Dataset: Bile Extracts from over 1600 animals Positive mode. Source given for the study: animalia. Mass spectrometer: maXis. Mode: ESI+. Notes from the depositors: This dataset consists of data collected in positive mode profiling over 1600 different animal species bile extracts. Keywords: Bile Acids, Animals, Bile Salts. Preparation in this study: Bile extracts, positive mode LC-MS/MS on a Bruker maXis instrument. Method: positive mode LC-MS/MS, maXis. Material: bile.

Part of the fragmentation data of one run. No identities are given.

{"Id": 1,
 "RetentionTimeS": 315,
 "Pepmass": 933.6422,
 "peak_mz": [339.2672,412.2831,413.3002,414.2980,415.3010,416.3065,430.2940,431.3123,432.3098,433.3133,450.3198,451.3233,466.2986,472.3040,484.3013,485.3039],
 "I": [66,58,109,999,296,40,42,87,254,63,146,46,85,35,340,108]}

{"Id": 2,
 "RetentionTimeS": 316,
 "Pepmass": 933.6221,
 "peak_mz": [339.2655,412.2849,414.2981,415.3018,416.3038,430.2946,432.3094,433.3139,450.3190,451.3206,466.3001,484.3027,485.3056],
 "I": [70,42,999,294,38,31,216,71,135,42,92,150,41]}

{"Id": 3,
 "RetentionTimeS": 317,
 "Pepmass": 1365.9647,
 "peak_mz": [412.2846,414.3011,415.3006,430.2953,431.2990,432.3098,433.3117,448.3045,449.3108,450.3198,451.3231,452.3238,462.3234,463.3255,464.3365,466.3168,467.3200,472.3004,899.6361,900.6394,915.6340,916.6403,917.6401],
 "I": [56,295,81,120,47,307,82,143,41,999,299,53,72,39,101,386,114,78,83,45,80,44,31]}

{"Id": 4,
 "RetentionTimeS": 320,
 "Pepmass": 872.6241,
 "peak_mz": [321.2567,339.2687,414.2985,415.3026,416.3061,432.3100,433.3121,450.3205],
 "I": [31,97,999,291,49,169,43,81]}

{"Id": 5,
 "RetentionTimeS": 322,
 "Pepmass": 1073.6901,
 "peak_mz": [191.0552,339.2675,414.2987,415.3019,416.3131,417.3173,432.3094,433.3122,434.3251,448.3059,450.3191,451.3239],
 "I": [41,54,999,274,428,118,248,68,124,55,166,48]}

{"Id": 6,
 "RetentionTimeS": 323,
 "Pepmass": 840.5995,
 "peak_mz": [321.2553,339.2671,340.2683,356.2977,389.2304,414.2992,415.3027,416.3040,432.3084,433.3107,450.3206],
 "I": [41,108,35,39,37,999,270,47,180,41,82]}

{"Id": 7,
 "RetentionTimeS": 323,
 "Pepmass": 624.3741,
 "peak_mz": [155.0345,173.0448,191.0562,323.2728,324.2758,341.2833,342.2884,393.9674,416.3129,417.3181,455.9879,475.9944,477.9897,540.0064,558.0159,622.0294],
 "I": [51,52,57,157,41,172,43,39,367,111,35,42,63,165,62,999]}

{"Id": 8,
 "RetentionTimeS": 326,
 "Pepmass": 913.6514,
 "peak_mz": [339.2673,414.2985,415.3014,416.3051,428.3142,432.3089,433.3132,448.3030,450.3186,451.3230],
 "I": [82,999,275,43,75,218,60,61,138,37]}

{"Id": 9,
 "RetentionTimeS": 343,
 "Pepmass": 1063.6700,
 "peak_mz": [184.0731,185.0780,520.3388,521.3437,544.3397,545.3423],
 "I": [999,57,201,49,214,58]}

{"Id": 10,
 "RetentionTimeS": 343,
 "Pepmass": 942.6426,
 "peak_mz": [184.0733,185.0753,337.2711,478.2927,520.3376,521.3406],
 "I": [999,63,47,48,402,125]}

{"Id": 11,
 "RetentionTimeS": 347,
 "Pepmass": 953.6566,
 "peak_mz": [104.1076,184.0730,502.3251,520.3373,521.3395,522.3436],
 "I": [125,358,59,999,269,52]}

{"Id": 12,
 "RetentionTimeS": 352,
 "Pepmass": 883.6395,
 "peak_mz": [184.0732,313.2715,339.2669,414.2976,415.3015,416.3107,432.3089,433.3113,436.2810,448.3003,450.3157,454.2899],
 "I": [82,152,80,999,300,109,196,55,46,47,80,101]}

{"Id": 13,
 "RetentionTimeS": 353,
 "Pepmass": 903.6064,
 "peak_mz": [104.1066,155.0133,184.0742,282.2650,282.2820,313.2744,314.2766,393.2415,412.2814,414.2137,414.2995,415.3059,417.3149,436.2219,436.2858,437.2846,454.2920,455.2518,455.2939,459.2421,472.3121,496.2471,496.3382,497.2346,497.3351,518.2967,518.3294,519.3206],
 "I": [52,34,634,50,76,999,204,103,40,40,197,103,36,40,246,76,671,47,109,102,45,48,243,31,71,77,60,62]}

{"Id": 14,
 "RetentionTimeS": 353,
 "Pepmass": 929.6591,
 "peak_mz": [104.1063,184.0731,478.3267,496.3374,497.3413,498.3445],
 "I": [121,346,51,999,249,47]}

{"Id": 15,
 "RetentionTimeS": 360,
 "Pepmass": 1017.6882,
 "peak_mz": [104.1076,184.0735,185.0776,478.3287,496.3383,497.3416,518.3245,520.3379,521.3427,522.3542,523.3563,568.3389,570.3521,1017.6882],
 "I": [102,999,64,36,596,161,39,121,37,386,117,89,34,70]}

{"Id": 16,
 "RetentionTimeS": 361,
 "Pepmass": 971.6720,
 "peak_mz": [104.1076,184.0738,496.3390,504.3442,518.3213,520.3380,522.3541,523.3569,524.3599],
 "I": [93,345,100,40,45,76,999,287,48]}

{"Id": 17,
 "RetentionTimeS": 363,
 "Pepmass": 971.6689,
 "peak_mz": [104.1068,184.0731,504.3419,522.3525,523.3561,524.3586],
 "I": [91,256,50,999,290,55]}

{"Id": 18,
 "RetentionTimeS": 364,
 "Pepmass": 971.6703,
 "peak_mz": [104.1072,184.0733,504.3450,522.3531,523.3573,524.3624],
 "I": [90,250,57,999,283,49]}

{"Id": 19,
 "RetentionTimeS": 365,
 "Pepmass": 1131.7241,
 "peak_mz": [104.1067,184.0742,185.0778,496.3406,504.3382,520.3400,522.3543,523.3577,524.3597,544.3307,545.3314,610.3740,611.3735,632.3484,1131.7224],
 "I": [136,618,61,78,38,88,999,261,30,126,37,325,86,53,65]}

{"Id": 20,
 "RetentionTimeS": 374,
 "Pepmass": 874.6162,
 "peak_mz": [427.2797,428.2835,429.2858,470.3221,471.3257],
 "I": [999,266,36,163,50]}

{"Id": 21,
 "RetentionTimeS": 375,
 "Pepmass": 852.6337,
 "peak_mz": [135.1180,145.1016,184.0728,185.0777,215.1796,309.2573,310.2558,320.2164,321.2556,323.2725,324.2748,337.2487,339.2692,341.2830,342.2889,355.2628,356.2583,369.2753,373.2719,374.2715,387.2861,403.2394,405.2952,406.3034,407.2681,409.2892,414.2984,415.2968,416.3170,427.2862,430.3299,431.3335,432.3090,448.3392,449.3453,450.3241],
 "I": [41,30,634,55,38,270,64,39,41,294,96,81,110,433,86,379,65,124,254,84,47,32,276,76,37,42,837,154,35,42,999,279,149,585,145,51]}

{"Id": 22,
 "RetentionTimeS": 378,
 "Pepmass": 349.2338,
 "peak_mz": [95.0807,105.0642,117.0594,129.0484,129.0712,131.0904,134.0438,165.0608,169.1027,176.1136,181.1599,184.0722,187.1115,190.1725,199.0941,208.1361,210.1075,223.1565,227.1757,235.1188,236.1631,264.2418,277.1432,347.2209,347.2643,347.3150,349.2311],
 "I": [51,79,61,55,67,64,59,76,89,52,67,194,55,50,58,60,58,64,68,61,70,60,52,101,54,76,999]}

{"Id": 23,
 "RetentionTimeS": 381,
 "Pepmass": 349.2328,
 "peak_mz": [95.0852,101.0618,117.0685,124.9948,136.1215,145.1007,169.0479,169.0968,170.1010,171.1299,177.0893,177.1596,180.0948,181.0119,184.0716,191.1416,195.1148,197.1339,199.1035,209.1154,211.1495,213.1492,231.1337,250.2497,262.2261,263.2446,265.1369,275.0811,290.0661,308.2703,347.1815,347.2136,347.2531,347.3504,349.2319],
 "I": [29,26,36,27,37,56,26,27,31,29,35,26,31,31,217,26,34,39,26,56,37,26,27,44,26,27,34,26,29,30,26,48,44,36,999]}

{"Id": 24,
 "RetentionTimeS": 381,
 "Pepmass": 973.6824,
 "peak_mz": [184.0735,185.0768,496.3375,504.3112,520.3310,522.3549,524.3675,525.3704],
 "I": [999,62,52,31,30,46,321,104]}

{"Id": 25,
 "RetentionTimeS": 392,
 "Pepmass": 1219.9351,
 "peak_mz": [339.2656,371.2925,372.2966,373.2995,389.3026,390.3066,407.3132],
 "I": [43,999,280,38,247,72,67]}

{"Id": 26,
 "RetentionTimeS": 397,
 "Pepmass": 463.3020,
 "peak_mz": [95.0866,107.0819,125.0001,137.0429,145.1004,149.1321,158.0789,159.1154,161.1327,163.1114,184.0725,185.0766,185.1326,189.1675,197.1371,199.0990,209.1296,213.1641,215.1774,225.1597,227.1352,227.1790,229.1586,239.1800,243.1785,257.1873,294.3093,319.2295,321.2360,321.2618,337.1548,337.2528,339.2707,412.2838,428.3170,463.3018],
 "I": [12,14,22,13,27,13,24,17,15,14,260,14,22,15,13,13,26,34,25,16,23,31,32,14,12,12,38,23,13,27,30,50,43,52,19,999]}

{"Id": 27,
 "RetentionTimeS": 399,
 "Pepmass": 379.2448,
 "peak_mz": [105.0727,110.0611,119.0899,124.9980,127.0534,131.0915,133.0687,159.0410,167.1032,169.0994,171.1207,184.0745,185.0742,193.1227,201.1511,203.1437,215.1330,227.0468,227.1266,264.1871,265.1518,307.2216,310.1021,322.3270,347.2029,377.2455,377.2901,379.2440],
 "I": [45,41,71,62,40,81,39,50,57,63,116,550,90,42,45,52,38,38,38,48,61,37,40,41,40,104,68,999]}

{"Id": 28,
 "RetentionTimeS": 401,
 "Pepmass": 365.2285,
 "peak_mz": [104.1075,107.0716,109.1044,121.1072,125.0002,133.1021,145.1053,146.1040,157.0981,184.0741,185.0759,187.1473,201.1227,204.1403,262.2496,264.2572,307.3061,336.3410,363.2465,363.2862,363.3715,365.2293],
 "I": [78,73,62,59,228,82,73,68,77,999,112,69,56,55,219,73,125,188,115,155,303,839]}

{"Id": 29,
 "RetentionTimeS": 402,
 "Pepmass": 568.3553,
 "peak_mz": [104.1076,124.9961,130.0871,131.0849,131.0973,146.9842,155.0685,184.0728,185.0764,341.3035,342.3086,507.2523,565.3701,566.3740],
 "I": [91,48,378,30,33,37,32,999,50,168,36,47,775,526]}

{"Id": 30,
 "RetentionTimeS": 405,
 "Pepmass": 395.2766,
 "peak_mz": [125.0021,184.0735,185.0744,205.1285,393.2162,393.2616,393.3510,393.3892,395.2753],
 "I": [77,999,76,30,39,54,35,71,494]}

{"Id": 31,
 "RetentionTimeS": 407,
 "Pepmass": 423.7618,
 "peak_mz": [107.0856,121.0983,125.0021,146.9824,163.0108,181.0277,184.0732,185.0691,209.1523,215.1803,221.0578,229.0724,240.1020,247.0832,251.0949,257.0689,269.1049,270.1121,287.1081,321.1406,322.1477,331.2155,333.1785,351.1833,352.1888,369.1945,370.1983,371.2960,372.3013,387.2054,388.2123,419.2549,421.2301,421.2928,421.3816,422.2361],
 "I": [91,62,124,124,165,123,999,90,73,91,148,114,180,517,66,71,72,85,148,250,66,80,119,440,90,460,114,197,77,780,179,186,314,80,71,140]}

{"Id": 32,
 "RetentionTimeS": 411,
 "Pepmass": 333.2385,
 "peak_mz": [95.0852,105.0747,107.0872,110.1111,119.0778,131.0926,145.1022,170.1125,177.0713,177.1310,187.1458,215.1091,225.1615,254.0713,265.2678,295.1394,317.2479,331.2126],
 "I": [959,835,991,874,976,500,601,546,585,507,999,538,578,702,656,515,531,569]}

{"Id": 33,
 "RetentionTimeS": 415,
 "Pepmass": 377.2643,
 "peak_mz": [105.0696,117.0710,119.0852,121.1035,129.0718,131.0839,133.1001,135.1157,143.0843,145.1036,147.1208,154.0768,157.0999,161.0978,161.1307,169.1042,171.1158,173.1297,175.1181,175.1491,183.1153,184.0734,184.1237,185.1324,186.1339,187.1422,189.1646,195.1135,197.1339,199.1494,203.1811,269.2255,287.2363,321.3290,375.2573,377.2625],
 "I": [513,559,831,407,606,999,613,289,914,602,438,214,497,285,467,320,480,338,252,350,399,374,291,615,209,327,306,242,488,424,445,663,537,726,206,716]}

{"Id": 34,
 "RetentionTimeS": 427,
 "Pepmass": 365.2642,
 "peak_mz": [95.0517,97.0696,107.0741,124.9828,132.0916,147.0741,147.1112,149.0945,159.1130,163.0120,177.1354,184.0405,184.0734,185.0640,209.1209,211.0698,241.1884,247.0547,262.2550,264.2720,268.2026,293.2844,333.1831,333.2496,363.2474,365.2649],
 "I": [15,12,15,11,11,13,16,11,15,15,12,19,178,13,13,11,16,12,26,15,11,17,15,13,53,999]}

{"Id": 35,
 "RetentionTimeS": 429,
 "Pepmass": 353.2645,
 "peak_mz": [95.0889,97.1054,105.0617,105.0748,107.0864,109.1033,123.9840,125.0022,145.0694,157.0956,165.0867,166.0946,173.0122,173.1363,184.0134,184.0743,185.0811,219.1495,248.2005,250.2548,262.2608,264.2701,265.2673,331.2146,332.2168,351.2946,353.2659],
 "I": [89,57,67,79,46,73,61,126,48,86,50,62,47,77,72,999,168,48,53,46,77,161,47,75,59,77,293]}

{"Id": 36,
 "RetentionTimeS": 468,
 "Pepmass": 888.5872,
 "peak_mz": [184.0727,185.0753,703.4888,703.5198,705.5249,706.5231,707.5137,827.5052,829.5248,830.5218,831.5187,888.5776],
 "I": [999,81,41,37,140,97,41,43,160,72,34,123]}

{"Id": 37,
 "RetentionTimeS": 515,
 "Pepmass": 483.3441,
 "peak_mz": [99.0772,119.0896,184.0672,193.1885,217.0165,217.0445,218.0408,235.0612,236.1420,243.0554,319.2627,341.2963,401.3199,437.3346,438.3199,441.2905,442.3044,444.3763,468.3182,469.3290,470.3318,480.3738,481.3904,481.5054,481.5529,483.3421],
 "I": [38,60,88,42,45,175,56,82,60,60,47,60,38,357,43,38,67,45,300,121,39,95,52,48,72,999]}

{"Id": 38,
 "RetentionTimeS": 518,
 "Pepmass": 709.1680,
 "peak_mz": [184.0737,185.0768,186.0780,187.0803,707.1689,709.1707],
 "I": [999,290,166,40,198,129]}

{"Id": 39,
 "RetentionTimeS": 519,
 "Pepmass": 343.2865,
 "peak_mz": [97.1028,107.0830,124.9982,143.0833,166.0403,166.1627,184.0150,184.0748,185.0776,187.0842,264.2675,265.2624,341.2213,341.2922],
 "I": [42,60,122,39,59,45,52,999,190,43,935,97,63,54]}

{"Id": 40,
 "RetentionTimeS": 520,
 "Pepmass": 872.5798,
 "peak_mz": [146.9828,184.0744,185.0760,421.2257,529.2037,619.4743,623.4868,687.4936,688.5048,689.5138,690.5119,691.5112,692.4986,692.5440,693.4872,806.5328,807.5538,811.5179,813.5059,814.3480,814.5024,815.5135,816.5236,872.5784],
 "I": [235,999,44,37,32,57,54,96,47,840,337,252,47,68,32,60,42,31,524,31,229,95,88,287]}
